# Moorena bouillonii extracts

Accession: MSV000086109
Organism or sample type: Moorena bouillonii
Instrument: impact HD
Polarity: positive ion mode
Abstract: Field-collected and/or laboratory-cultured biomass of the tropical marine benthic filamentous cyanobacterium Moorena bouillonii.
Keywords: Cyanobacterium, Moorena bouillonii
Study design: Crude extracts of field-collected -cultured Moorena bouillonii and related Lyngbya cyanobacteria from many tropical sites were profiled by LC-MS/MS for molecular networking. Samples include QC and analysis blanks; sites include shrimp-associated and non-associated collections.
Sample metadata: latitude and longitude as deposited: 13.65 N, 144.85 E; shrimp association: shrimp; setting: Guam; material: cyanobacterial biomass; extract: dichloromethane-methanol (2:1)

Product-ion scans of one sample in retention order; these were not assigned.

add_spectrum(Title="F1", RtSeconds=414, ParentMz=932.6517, mass=np.array([932.6506, 515.3431, 896.6743, 897.6766, 388.2395, 516.3460, 381.3031, 210.1313, 898.6798, 607.2551, 632.3887, 403.2879, 382.3088, 389.2406]), rel=np.array([100, 32, 27, 16, 13, 9, 9, 9, 5, 5, 5, 4, 4, 3]))

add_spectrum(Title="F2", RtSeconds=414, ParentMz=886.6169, mass=np.array([632.3882, 633.3915, 210.1317, 634.3954, 609.2694, 395.2451, 378.1819, 312.1703, 505.2859, 211.1346]), rel=np.array([100, 37, 23, 7, 3, 2, 2, 2, 2, 2]))

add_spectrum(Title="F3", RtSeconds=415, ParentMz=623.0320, mass=np.array([623.0309, 540.0036, 477.9850, 558.0151, 393.9637, 455.9840, 475.9902, 415.9659, 413.9706, 541.0056, 331.9448, 351.9521, 289.9315, 537.2038]), rel=np.array([100, 85, 32, 29, 18, 17, 17, 14, 11, 10, 9, 6, 5, 5]))

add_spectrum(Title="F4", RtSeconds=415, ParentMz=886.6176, mass=np.array([632.3881, 633.3920, 210.1315, 634.3939, 609.2703, 395.2446, 378.1816, 278.1240, 211.1354, 260.1125, 312.1701, 505.2853]), rel=np.array([100, 38, 23, 8, 4, 3, 2, 2, 2, 2, 2, 2]))

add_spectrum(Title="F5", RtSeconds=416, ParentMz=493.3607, mass=np.array([381.3040, 254.1977, 113.0323, 236.1859, 382.3069, 100.0828, 255.1996, 363.2929, 146.0943, 350.2604, 322.2640, 128.0817, 205.1417, 335.2938]), rel=np.array([100, 92, 36, 36, 25, 17, 14, 12, 10, 9, 9, 7, 7, 6]))

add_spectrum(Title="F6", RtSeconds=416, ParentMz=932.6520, mass=np.array([932.6513, 896.6751, 515.3428, 897.6795, 388.2397, 210.1312, 516.3484, 381.3044, 632.3885, 403.2879, 898.6786, 382.3078, 607.2539, 930.6732]), rel=np.array([100, 33, 29, 18, 14, 13, 10, 8, 5, 5, 4, 4, 4, 3]))

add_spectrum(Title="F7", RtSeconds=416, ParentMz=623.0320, mass=np.array([623.0312, 540.0040, 477.9861, 558.0155, 475.9894, 455.9836, 393.9634, 415.9662, 331.9450, 413.9722, 541.0065, 537.2030, 351.9497, 457.9763]), rel=np.array([100, 85, 35, 29, 18, 18, 18, 13, 11, 11, 11, 7, 7, 6]))

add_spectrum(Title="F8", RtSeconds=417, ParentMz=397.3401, mass=np.array([109.0367, 97.0352, 397.3400, 312.3148, 313.3178, 69.0360, 83.0539, 395.3400, 123.0539, 394.3413, 394.3970, 395.4006, 147.0937, 109.0735]), rel=np.array([100, 80, 55, 37, 26, 22, 18, 17, 14, 11, 9, 9, 8, 7]))

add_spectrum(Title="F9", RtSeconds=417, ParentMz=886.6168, mass=np.array([632.3887, 633.3918, 210.1315, 634.3944, 609.2711, 312.1693, 211.1351, 378.1823, 395.2470, 505.2847, 278.1248]), rel=np.array([100, 39, 28, 8, 5, 4, 3, 2, 2, 2, 2]))

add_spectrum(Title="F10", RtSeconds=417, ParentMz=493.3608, mass=np.array([381.3040, 254.1976, 236.1844, 113.0325, 382.3065, 100.0830, 255.2011, 363.2942, 350.2608, 146.0939, 128.0820, 335.2966, 322.2626, 353.3080]), rel=np.array([100, 87, 35, 30, 25, 17, 15, 12, 11, 11, 7, 7, 7, 6]))

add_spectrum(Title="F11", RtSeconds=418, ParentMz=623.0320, mass=np.array([623.0318, 540.0043, 477.9865, 558.0161, 455.9814, 475.9903, 393.9642, 413.9700, 415.9677, 537.2032, 541.0046, 331.9450, 351.9521, 457.9788]), rel=np.array([100, 83, 31, 30, 17, 16, 15, 11, 11, 11, 10, 9, 6, 5]))

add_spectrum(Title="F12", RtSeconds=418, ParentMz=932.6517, mass=np.array([932.6522, 896.6732, 515.3448, 210.1311, 897.6775, 388.2383, 930.6805, 516.3482, 224.1475, 381.3042, 898.6816, 575.2645, 404.3061, 382.3059]), rel=np.array([100, 37, 28, 25, 20, 14, 12, 10, 7, 7, 6, 6, 5, 5]))

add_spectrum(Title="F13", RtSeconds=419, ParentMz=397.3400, mass=np.array([109.0367, 97.0351, 312.3154, 397.3401, 313.3197, 69.0357, 83.0533, 395.4010, 123.0540, 395.3403, 394.4001, 110.0403, 125.1064, 95.0559]), rel=np.array([100, 79, 59, 54, 33, 23, 18, 12, 11, 9, 8, 8, 8, 7]))

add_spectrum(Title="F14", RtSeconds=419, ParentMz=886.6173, mass=np.array([632.3885, 210.1314, 633.3909, 634.3940, 609.2697, 312.1694, 211.1350, 607.2536, 884.5806, 610.2706, 395.2456]), rel=np.array([100, 35, 35, 8, 6, 4, 3, 2, 2, 2, 2]))

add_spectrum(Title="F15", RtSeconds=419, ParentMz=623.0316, mass=np.array([623.0318, 540.0038, 477.9857, 558.0149, 475.9898, 393.9642, 455.9823, 537.2047, 413.9711, 541.0057, 415.9670, 331.9438, 351.9514, 597.2629]), rel=np.array([100, 94, 35, 29, 21, 18, 16, 14, 14, 11, 10, 10, 8, 6]))

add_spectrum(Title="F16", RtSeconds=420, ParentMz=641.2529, mass=np.array([537.2036, 538.2070, 641.2516, 539.2021, 599.2039, 600.2073, 601.2065, 540.2039, 283.2519, 639.4524, 555.2140, 501.2253, 638.4537, 519.2372]), rel=np.array([100, 41, 37, 36, 33, 14, 12, 11, 11, 11, 10, 10, 8, 6]))

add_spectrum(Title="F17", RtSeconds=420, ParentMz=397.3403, mass=np.array([109.0367, 97.0352, 397.3394, 312.3158, 69.0355, 313.3185, 83.0538, 123.0545, 81.0377, 125.1065, 110.0401, 394.3968, 395.4009, 98.0387]), rel=np.array([100, 76, 50, 35, 22, 19, 16, 11, 9, 8, 8, 8, 6, 6]))

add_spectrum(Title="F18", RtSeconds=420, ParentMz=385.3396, mass=np.array([109.0367, 97.0352, 385.3387, 123.0546, 367.3283, 95.0557, 159.0947, 109.0731, 149.1096, 173.1114, 110.0411, 163.0895, 147.0944, 123.0916]), rel=np.array([100, 56, 39, 17, 13, 9, 7, 6, 5, 5, 5, 5, 5, 5]))

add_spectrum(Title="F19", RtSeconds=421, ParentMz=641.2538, mass=np.array([537.2043, 641.2543, 599.2052, 538.2064, 539.2014, 639.4525, 283.2516, 600.2050, 601.2025, 540.2040, 638.4575, 501.2248, 555.2134, 597.2623]), rel=np.array([100, 41, 41, 39, 38, 15, 14, 14, 13, 13, 13, 10, 10, 7]))

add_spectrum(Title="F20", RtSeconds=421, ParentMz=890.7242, mass=np.array([210.1315, 211.1352, 312.1700, 609.2691, 887.5687, 610.2750, 633.3923, 888.5743, 632.3896, 608.2628, 385.2627, 594.4078, 591.2595]), rel=np.array([100, 13, 12, 9, 5, 5, 5, 3, 3, 3, 2, 2, 2]))

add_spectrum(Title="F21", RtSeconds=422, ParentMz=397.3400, mass=np.array([109.0367, 97.0352, 397.3395, 312.3154, 69.0356, 83.0537, 313.3177, 123.0538, 110.0404, 125.1062, 395.3423, 81.0376, 98.0391, 271.1928]), rel=np.array([100, 77, 42, 27, 27, 17, 15, 12, 7, 6, 6, 5, 5, 5]))

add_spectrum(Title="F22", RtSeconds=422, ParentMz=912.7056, mass=np.array([912.7055, 262.1272, 616.3929, 210.1318, 589.2446, 489.2910, 362.1855, 617.3939, 658.5030, 632.3911, 785.6038, 609.4525, 479.2691, 558.4470]), rel=np.array([100, 6, 4, 3, 3, 3, 3, 2, 2, 1, 1, 1, 1, 1]))

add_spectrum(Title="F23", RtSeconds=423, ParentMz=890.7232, mass=np.array([210.1315, 211.1352, 312.1697, 609.2704, 887.5720, 610.2740, 591.2596, 608.2592, 888.5750, 313.1714]), rel=np.array([100, 15, 11, 11, 5, 5, 4, 3, 3, 2]))

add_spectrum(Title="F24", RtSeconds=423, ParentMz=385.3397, mass=np.array([109.0368, 97.0352, 385.3391, 123.0542, 367.3275, 110.0403, 95.0556, 159.0947, 149.1095, 163.0896, 109.0730, 81.0377, 123.0907, 133.0761]), rel=np.array([100, 58, 34, 18, 11, 9, 8, 7, 6, 6, 6, 6, 5, 5]))

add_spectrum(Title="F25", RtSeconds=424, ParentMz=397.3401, mass=np.array([109.0368, 97.0352, 397.3388, 312.3159, 313.3193, 83.0536, 69.0356, 394.3972, 395.4026, 123.0545, 395.3399, 125.1071, 271.1910, 327.2591]), rel=np.array([100, 82, 65, 63, 31, 18, 18, 12, 11, 9, 7, 7, 7, 6]))

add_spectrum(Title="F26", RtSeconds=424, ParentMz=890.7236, mass=np.array([210.1313, 211.1348, 609.2702, 312.1696, 887.5689, 591.2589, 610.2751, 888.5764, 608.2623, 592.2612, 313.1725, 594.4102, 385.2631, 531.2372]), rel=np.array([100, 14, 14, 12, 6, 5, 5, 4, 3, 3, 3, 2, 2, 2]))

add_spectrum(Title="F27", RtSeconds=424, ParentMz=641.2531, mass=np.array([537.2026, 539.2037, 538.2057, 639.4446, 641.2511, 599.2046, 638.4577, 283.2504, 600.2091, 555.2133, 601.2018, 501.2273, 255.2157, 311.2838]), rel=np.array([100, 38, 37, 34, 30, 27, 24, 20, 12, 11, 10, 10, 9, 8]))

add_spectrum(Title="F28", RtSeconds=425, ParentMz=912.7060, mass=np.array([912.7057, 262.1281, 616.3929, 589.2430, 210.1318, 489.2919, 362.1860, 617.3983, 658.5002, 501.2268, 785.6060, 576.2722, 558.4470, 403.2875]), rel=np.array([100, 7, 5, 4, 4, 3, 3, 2, 2, 2, 2, 1, 1, 1]))

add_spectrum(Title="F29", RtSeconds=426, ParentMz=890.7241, mass=np.array([210.1315, 609.2707, 211.1352, 312.1706, 591.2593, 887.5689, 610.2725, 888.5768, 608.2612, 592.2632, 531.2366, 549.2480]), rel=np.array([100, 15, 14, 12, 7, 7, 6, 4, 3, 3, 2, 2]))

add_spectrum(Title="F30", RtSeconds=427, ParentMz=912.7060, mass=np.array([912.7058, 262.1286, 616.3934, 362.1865, 210.1316, 489.2908, 589.2431, 501.2267, 658.5026, 617.3961, 785.6035, 352.1657, 558.4495, 479.2678]), rel=np.array([100, 9, 6, 4, 4, 4, 3, 3, 2, 2, 2, 2, 1, 1]))

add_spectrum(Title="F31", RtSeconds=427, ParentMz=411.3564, mass=np.array([109.0369, 97.0352, 411.3568, 123.0545, 409.3387, 159.0949, 145.0773, 107.0565, 149.1095, 177.1072, 109.0729, 95.0557, 147.0937, 161.1093]), rel=np.array([100, 58, 41, 18, 17, 11, 10, 10, 9, 9, 9, 8, 8, 7]))

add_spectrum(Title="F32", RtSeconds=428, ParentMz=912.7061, mass=np.array([912.7057, 262.1283, 501.2258, 616.3949, 362.1862, 489.2899, 210.1323, 617.3945, 658.5049, 589.2440, 785.6013, 502.2306, 352.1656, 479.2690]), rel=np.array([100, 9, 7, 6, 4, 4, 3, 2, 2, 2, 2, 2, 1, 1]))

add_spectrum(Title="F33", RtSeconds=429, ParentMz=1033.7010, mass=np.array([1033.7004, 1030.5038, 616.3912, 751.2005, 210.1322, 262.1282, 752.2073, 997.7236, 1031.5100, 489.2894, 617.3981, 691.1752, 362.1838, 1029.5024]), rel=np.array([100, 6, 5, 4, 4, 4, 3, 3, 2, 2, 2, 2, 2, 2]))

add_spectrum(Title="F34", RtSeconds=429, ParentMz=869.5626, mass=np.array([869.5620, 591.2599, 592.2635, 593.2736, 210.1314, 533.2540, 594.2811, 381.3040, 867.5361, 534.2584, 117.0432, 194.0571, 224.1459, 211.1331]), rel=np.array([100, 46, 21, 18, 8, 6, 5, 2, 2, 2, 1, 1, 1, 1]))

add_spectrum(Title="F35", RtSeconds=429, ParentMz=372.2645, mass=np.array([372.2641, 162.0151, 149.0061, 150.0140, 147.9981, 176.0332, 218.0829, 163.0207, 190.0494, 260.1353, 274.1503, 246.1175, 204.0659, 232.1013]), rel=np.array([100, 14, 6, 4, 4, 3, 2, 2, 2, 2, 2, 2, 1, 1]))

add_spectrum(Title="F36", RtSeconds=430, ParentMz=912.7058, mass=np.array([912.7056, 262.1283, 501.2260, 616.3933, 489.2913, 362.1862, 210.1311, 502.2273, 617.3960, 658.5048, 558.4503, 785.6066, 673.2687, 352.1645]), rel=np.array([100, 9, 6, 5, 4, 3, 3, 2, 2, 2, 1, 1, 1, 1]))

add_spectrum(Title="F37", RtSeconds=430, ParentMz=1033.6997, mass=np.array([1033.7006, 1030.5033, 616.3946, 210.1319, 751.2010, 997.7248, 752.2059, 262.1269, 1031.5073, 998.7301, 617.3975, 489.2907, 1029.5004, 362.1871]), rel=np.array([100, 5, 5, 5, 3, 3, 3, 3, 2, 2, 2, 2, 1, 1]))

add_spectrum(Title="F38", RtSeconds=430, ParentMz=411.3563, mass=np.array([109.0368, 97.0350, 411.3567, 123.0542, 409.3430, 147.0931, 107.0588, 110.0405, 161.1103, 173.1121, 313.2437, 135.0912, 149.1100, 123.0891]), rel=np.array([100, 71, 43, 22, 13, 11, 9, 9, 7, 7, 7, 7, 7, 7]))

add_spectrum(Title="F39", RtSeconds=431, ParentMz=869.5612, mass=np.array([869.5613, 591.2607, 592.2645, 593.2712, 210.1311, 594.2792, 533.2521, 381.3013, 867.5430, 224.1473, 534.2572, 531.3396, 503.3099, 192.1173]), rel=np.array([100, 51, 24, 14, 10, 5, 4, 2, 2, 2, 2, 1, 1, 1]))

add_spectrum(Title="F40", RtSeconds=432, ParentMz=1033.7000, mass=np.array([1033.7006, 616.3932, 1030.5029, 210.1314, 997.7228, 751.1980, 998.7272, 262.1273, 752.2043, 1031.5078, 489.2935, 1029.5034, 617.3981, 691.1797]), rel=np.array([100, 6, 5, 5, 5, 4, 3, 3, 2, 2, 2, 2, 2, 2]))

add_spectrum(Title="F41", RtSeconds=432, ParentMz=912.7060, mass=np.array([912.7060, 262.1281, 501.2245, 616.3944, 210.1317, 362.1867, 489.2900, 673.2684, 658.5042, 502.2274, 617.4004, 352.1635, 785.6035, 479.2714]), rel=np.array([100, 7, 7, 6, 3, 3, 3, 2, 2, 2, 2, 1, 1, 1]))

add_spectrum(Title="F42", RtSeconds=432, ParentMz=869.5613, mass=np.array([869.5615, 591.2596, 592.2642, 593.2717, 210.1321, 594.2742, 533.2521, 381.3072, 618.3747, 224.1483, 211.1357, 194.0584, 867.5663, 867.4114]), rel=np.array([100, 50, 23, 12, 8, 4, 3, 3, 2, 2, 2, 2, 2, 1]))

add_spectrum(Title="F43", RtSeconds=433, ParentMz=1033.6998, mass=np.array([1033.6997, 616.3954, 997.7226, 1030.5039, 210.1318, 262.1278, 998.7286, 751.2009, 752.2044, 1031.5049, 489.2883, 362.1848, 617.3962, 691.1775]), rel=np.array([100, 6, 6, 5, 5, 3, 3, 3, 2, 2, 2, 2, 2, 2]))

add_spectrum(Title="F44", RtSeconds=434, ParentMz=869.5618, mass=np.array([869.5607, 591.2598, 592.2642, 593.2733, 210.1315, 594.2745, 533.2586, 381.3022, 224.1468, 534.2551, 618.3718, 867.5648, 867.4200]), rel=np.array([100, 49, 22, 10, 5, 4, 2, 2, 2, 1, 1, 1, 1]))

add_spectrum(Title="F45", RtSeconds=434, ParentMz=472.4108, mass=np.array([366.3651, 284.2832, 367.3682, 285.2854, 472.4101, 107.0204, 112.0846, 368.3717, 206.1362, 470.4669, 286.2938, 469.3940]), rel=np.array([100, 95, 33, 22, 16, 15, 9, 4, 3, 3, 2, 2]))

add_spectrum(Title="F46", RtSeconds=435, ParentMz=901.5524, mass=np.array([901.5511, 604.2678, 659.2871, 531.2372, 605.2728, 627.2379, 546.2595, 660.2887, 545.2537, 503.2409, 899.5405, 532.2408, 567.2164, 591.2588]), rel=np.array([100, 98, 70, 58, 39, 38, 34, 31, 29, 25, 23, 21, 20, 16]))

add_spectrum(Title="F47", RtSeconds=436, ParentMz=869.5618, mass=np.array([869.5609, 591.2604, 592.2629, 593.2726, 210.1308, 533.2501, 224.1493, 867.5430, 594.2789, 381.3105]), rel=np.array([100, 56, 23, 9, 5, 3, 2, 2, 1, 1]))

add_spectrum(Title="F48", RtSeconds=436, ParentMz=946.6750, mass=np.array([946.6743, 560.3661, 447.2775, 632.3898, 634.4012, 561.3691, 220.1512, 504.3026, 944.6624, 576.3639, 633.3918, 210.1315, 448.2821, 590.3395]), rel=np.array([100, 36, 32, 19, 14, 13, 11, 11, 10, 10, 9, 9, 8, 8]))

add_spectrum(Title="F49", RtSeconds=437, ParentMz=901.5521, mass=np.array([901.5513, 604.2687, 659.2867, 531.2375, 605.2704, 546.2598, 627.2350, 660.2894, 545.2542, 503.2426, 591.2591, 532.2396, 899.5380, 567.2152]), rel=np.array([100, 100, 77, 60, 47, 41, 32, 32, 29, 29, 21, 20, 16, 16]))

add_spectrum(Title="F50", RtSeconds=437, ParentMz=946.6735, mass=np.array([946.6761, 560.3652, 447.2782, 632.3875, 634.4028, 944.6658, 561.3707, 576.3615, 504.3015, 633.3918, 210.1317, 590.3414, 220.1504, 448.2814]), rel=np.array([100, 39, 30, 22, 16, 15, 13, 13, 11, 10, 9, 8, 8, 8]))

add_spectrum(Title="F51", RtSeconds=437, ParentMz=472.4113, mass=np.array([284.2827, 366.3659, 107.0209, 367.3708, 472.4136, 285.2861, 112.0840, 95.0553, 470.3377, 368.3662, 470.3722, 439.2716, 210.1275, 470.4648]), rel=np.array([100, 72, 25, 23, 11, 9, 6, 3, 3, 3, 3, 2, 2, 2]))

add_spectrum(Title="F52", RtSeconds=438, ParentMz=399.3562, mass=np.array([109.0368, 97.0347, 399.3553, 123.0544, 381.3440, 95.0557, 110.0401, 107.0583, 173.1106, 81.0385, 149.1102, 161.1098, 187.1278, 109.0731]), rel=np.array([100, 54, 36, 22, 11, 7, 6, 6, 6, 6, 5, 5, 5, 5]))

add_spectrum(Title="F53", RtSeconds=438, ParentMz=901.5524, mass=np.array([901.5511, 604.2667, 659.2864, 531.2367, 605.2706, 627.2380, 546.2610, 503.2417, 660.2913, 545.2535, 567.2141, 532.2391, 899.5369, 625.2667]), rel=np.array([100, 95, 66, 55, 44, 42, 34, 31, 30, 27, 23, 18, 17, 17]))

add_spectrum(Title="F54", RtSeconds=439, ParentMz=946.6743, mass=np.array([946.6754, 560.3654, 447.2787, 632.3860, 616.3969, 220.1504, 634.4041, 561.3685, 210.1324, 262.1291, 504.3023, 944.6652, 576.3634, 633.3935]), rel=np.array([100, 24, 23, 14, 9, 9, 9, 8, 8, 8, 7, 7, 6, 6]))

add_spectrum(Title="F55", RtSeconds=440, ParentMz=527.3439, mass=np.array([527.3434, 456.2547, 415.2145, 488.2460, 253.1414, 525.4467, 455.2484, 267.0821, 233.0935, 457.2583, 489.2458, 248.1115, 164.0833]), rel=np.array([100, 4, 3, 2, 2, 1, 1, 1, 1, 1, 1, 1, 1]))

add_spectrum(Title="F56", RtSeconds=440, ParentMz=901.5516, mass=np.array([627.2361, 901.5534, 604.2676, 659.2863, 567.2146, 531.2374, 546.2601, 625.2659, 605.2708, 628.2393, 899.5397, 626.2280, 660.2916, 545.2538]), rel=np.array([100, 86, 77, 60, 53, 52, 44, 43, 39, 35, 34, 32, 30, 27]))

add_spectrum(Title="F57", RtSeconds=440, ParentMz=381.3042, mass=np.array([254.1972, 236.1849, 100.0831, 146.0953, 381.3032, 95.0560, 110.0670, 237.1878, 322.2666, 161.1117, 184.1165, 149.1084, 363.2960, 124.0836]), rel=np.array([100, 53, 37, 24, 22, 13, 9, 8, 8, 7, 7, 7, 7, 6]))

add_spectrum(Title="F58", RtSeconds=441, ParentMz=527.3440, mass=np.array([527.3434, 456.2560, 415.2155, 525.4479, 253.1404, 488.2449, 455.2477, 267.0834, 457.2587, 416.2164, 489.2499, 233.0946, 276.1098, 151.0115]), rel=np.array([100, 4, 4, 4, 3, 2, 2, 1, 1, 1, 1, 1, 1, 1]))

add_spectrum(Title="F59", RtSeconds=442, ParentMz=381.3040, mass=np.array([254.1982, 236.1842, 100.0826, 146.0941, 381.3050, 255.2018, 208.1895, 110.0694, 95.0552, 352.3103, 145.0775, 187.1280, 101.0859, 98.0679]), rel=np.array([100, 51, 39, 35, 18, 14, 12, 12, 9, 8, 8, 7, 6, 6]))

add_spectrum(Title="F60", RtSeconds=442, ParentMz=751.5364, mass=np.array([751.5361, 495.2910, 497.3054, 496.2913, 498.3114, 311.2506, 749.5292, 381.3025, 749.5712, 146.0931, 173.1119, 749.6108, 313.2642, 748.5554]), rel=np.array([100, 15, 9, 4, 3, 3, 2, 2, 2, 2, 2, 2, 2, 2]))
